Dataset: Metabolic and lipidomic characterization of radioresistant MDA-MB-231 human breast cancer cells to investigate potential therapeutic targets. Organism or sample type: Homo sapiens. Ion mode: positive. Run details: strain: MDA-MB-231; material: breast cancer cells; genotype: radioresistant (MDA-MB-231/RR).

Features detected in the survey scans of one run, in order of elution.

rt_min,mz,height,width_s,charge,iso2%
1.88,1168.1,2.2e4,4,1,-
1.88,600.5,2.2e4,2,-,-
1.88,832.9,3.1e4,7,-,-
1.88,706.8,2.7e4,2,-,-
1.88,622.7,2.5e4,2,-,-
1.88,808.8,2.2e4,3,-,-
1.89,562.9,3.6e4,1,-,-
1.89,687.3,2.7e4,1,-,-
1.89,825.5,2.1e4,5,-,-
1.89,581.0,2.0e4,3,-,-
1.89,685.0,2.6e4,4,-,-
1.89,596.4,2.3e4,1,-,-
1.89,576.9,3.6e4,12,-,-
1.89,768.5,2.8e4,2,-,-
1.89,798.4,2.4e4,2,-,-
1.89,1037.8,2.1e4,7,-,-
1.89,834.5,2.5e4,7,-,-
1.89,617.1,2.1e4,5,-,-
1.90,592.7,4.0e4,4,-,-
1.90,612.0,3.7e4,8,-,-
1.90,782.5,3.2e4,6,-,-
1.90,746.6,2.7e4,1,-,-
1.90,734.6,2.4e4,2,-,-
1.90,567.0,2.3e4,5,-,-
1.90,721.7,2.0e4,1,-,-
1.90,607.6,2.9e4,4,-,-
1.90,596.1,2.8e4,2,-,-
1.90,685.1,2.1e4,4,-,-
1.90,895.8,3.7e4,9,-,-
1.90,834.2,3.4e4,3,-,-
1.90,721.4,2.9e4,3,-,-
1.90,766.2,2.6e4,3,-,-
1.90,703.5,2.6e4,6,-,-
1.90,533.3,2.2e4,3,-,-
1.90,1019.5,2.0e4,4,1,-
1.90,985.4,3.0e4,3,-,-
1.90,578.0,2.9e4,3,-,-
1.90,615.2,2.2e4,3,-,-
1.90,704.2,2.1e4,6,-,-
1.90,608.8,4.4e4,7,-,-
1.90,1008.9,3.6e4,3,-,-
1.90,758.9,3.4e4,3,-,-
1.90,772.7,3.1e4,2,-,-
1.90,537.1,2.6e4,5,-,-
1.90,504.7,2.3e4,4,1,-
1.90,538.0,2.0e4,1,-,-
1.91,805.3,4.2e4,3,-,-
1.91,744.8,2.6e4,2,-,-
1.91,509.0,2.3e4,1,-,-
1.91,522.8,2.1e4,4,-,-
1.91,622.4,2.0e4,4,-,-
1.91,790.6,2.1e4,1,-,-
1.91,984.0,2.1e4,1,-,-
1.91,1015.4,2.0e4,4,-,-
1.91,763.4,2.0e4,4,-,-
1.91,1037.8,2.4e4,3,-,-
1.91,811.5,2.3e4,6,-,-
1.91,719.3,2.3e4,5,-,-
1.91,580.1,2.1e4,9,-,-
1.91,823.4,2.0e4,1,-,-
1.91,720.4,4.4e4,4,-,-
1.91,593.8,3.1e4,3,-,-
1.91,622.7,2.5e4,6,-,-
1.91,829.4,2.1e4,4,-,-
1.91,836.3,2.1e4,2,-,-
1.91,687.6,2.8e4,2,-,-
1.91,833.4,2.7e4,1,-,-
1.91,614.9,2.6e4,5,-,-
1.91,778.0,2.2e4,3,-,-
1.91,687.1,2.2e4,6,-,-
1.91,586.1,2.2e4,5,-,-
1.91,1032.0,2.1e4,2,-,-
1.92,642.4,2.5e4,1,-,-
1.92,792.5,2.3e4,11,-,-
1.92,831.2,2.2e4,8,-,-
1.92,1041.4,2.2e4,3,1,-
1.92,597.3,2.1e4,3,-,-
1.92,752.5,2.1e4,7,-,-
1.92,773.6,2.3e4,12,-,-
1.92,830.7,2.2e4,7,-,-
1.92,826.5,2.1e4,4,1,-
1.92,704.8,2.0e4,3,-,-
1.92,576.4,3.8e4,3,-,-
1.92,1035.2,2.7e4,3,-,-
1.92,582.9,2.5e4,6,-,-
1.92,791.5,2.3e4,6,-,-
1.92,677.3,2.2e4,3,-,-
1.92,598.5,2.2e4,6,-,-
1.92,598.0,2.2e4,5,-,-
1.92,832.7,2.9e4,1,-,-
1.92,823.1,2.4e4,4,1,-
1.92,807.4,2.1e4,6,-,-
1.92,598.8,2.1e4,3,-,-
1.92,768.3,3.2e4,6,-,-
1.92,811.7,2.6e4,10,-,-
1.92,821.3,2.4e4,2,-,-
1.92,625.5,2.4e4,1,-,-
1.92,799.2,2.2e4,1,-,-
1.92,734.8,2.2e4,1,-,-
1.92,628.9,2.2e4,4,-,-
1.92,827.0,2.1e4,1,-,-
1.93,703.5,2.8e4,6,-,-
1.93,593.5,2.6e4,4,-,-
1.93,809.8,2.5e4,7,-,-
1.93,1038.7,2.4e4,3,-,-
1.93,734.0,2.3e4,4,-,-
1.93,813.5,2.2e4,15,-,-
1.93,816.0,3.3e4,7,-,-
1.93,1033.2,2.3e4,2,-,-
1.93,703.7,2.3e4,2,-,-
1.93,562.5,2.2e4,1,-,-
1.93,775.6,2.1e4,4,-,-
1.93,614.1,2.0e4,3,-,-
1.93,1009.6,4.0e4,8,-,-
1.93,626.5,3.1e4,4,-,-
1.93,895.1,2.5e4,3,-,-
1.93,809.3,2.5e4,5,-,-
1.93,769.4,2.5e4,6,-,-
1.93,576.8,3.1e4,1,-,-
1.93,718.3,2.7e4,7,-,-
1.93,763.2,2.4e4,7,1,-
1.93,480.6,2.1e4,6,-,-
1.94,987.4,2.2e4,1,-,-
1.94,704.6,2.2e4,10,1,-
1.94,730.5,2.1e4,4,-,-
1.94,816.2,2.7e4,3,-,-
1.94,1037.1,2.1e4,6,-,-
1.94,784.8,4.0e4,4,-,-
1.94,799.4,3.0e4,2,-,-
1.94,1033.4,2.1e4,4,-,-
1.94,893.7,2.1e4,2,-,-
1.94,580.4,2.1e4,6,-,-
1.94,679.9,2.0e4,3,-,-
1.94,597.6,2.0e4,4,-,-
1.94,790.3,3.7e4,3,-,-
1.94,563.7,3.2e4,2,-,-
1.94,596.6,2.1e4,5,-,-
1.94,1168.7,2.1e4,2,-,-
1.94,579.8,2.0e4,2,-,-
1.95,676.1,2.1e4,5,-,-
1.95,623.2,2.0e4,1,-,-
1.95,828.6,2.0e4,1,-,-
1.95,595.3,4.0e4,1,-,-
1.95,533.1,2.2e4,11,-,-
1.95,1038.3,2.0e4,2,-,-
1.95,561.2,2.0e4,2,-,-
1.95,821.4,2.7e4,1,-,-
1.95,721.5,2.1e4,0,-,-
1.95,848.6,2.0e4,3,1,-
1.95,762.5,3.4e4,4,-,-
1.95,484.3,2.0e4,1,-,-
1.96,1071.7,2.5e4,2,-,-
1.96,685.5,2.2e4,2,-,-
1.96,508.3,2.0e4,1,-,-
1.96,784.4,3.7e4,3,-,-
1.96,897.2,2.1e4,1,-,-
1.96,522.4,2.2e4,0,-,-
1.96,773.1,2.1e4,1,-,-
1.96,766.5,2.1e4,11,-,-
1.96,613.4,2.0e4,1,-,-
1.96,799.5,2.8e4,1,-,-
1.96,769.5,2.0e4,2,-,-
1.97,811.9,2.1e4,2,-,-
1.97,625.8,2.6e4,6,-,-
1.97,593.7,2.7e4,4,-,-
1.98,639.8,2.4e4,1,-,-
1.98,607.3,2.4e4,5,-,-
1.98,630.7,2.3e4,3,-,-
1.98,531.8,2.0e4,1,-,-
1.98,520.6,2.0e4,2,-,-
1.98,612.3,2.5e4,1,-,-
1.98,812.8,2.0e4,7,-,-
1.98,732.8,3.7e4,1,-,-
1.98,985.4,3.0e4,5,-,-
1.98,783.6,3.0e4,1,-,-
1.98,591.1,2.7e4,5,-,-
1.98,534.8,2.0e4,1,-,-
1.99,611.7,2.6e4,2,-,-
1.99,504.7,2.2e4,4,-,-
1.99,639.2,2.3e4,1,-,-
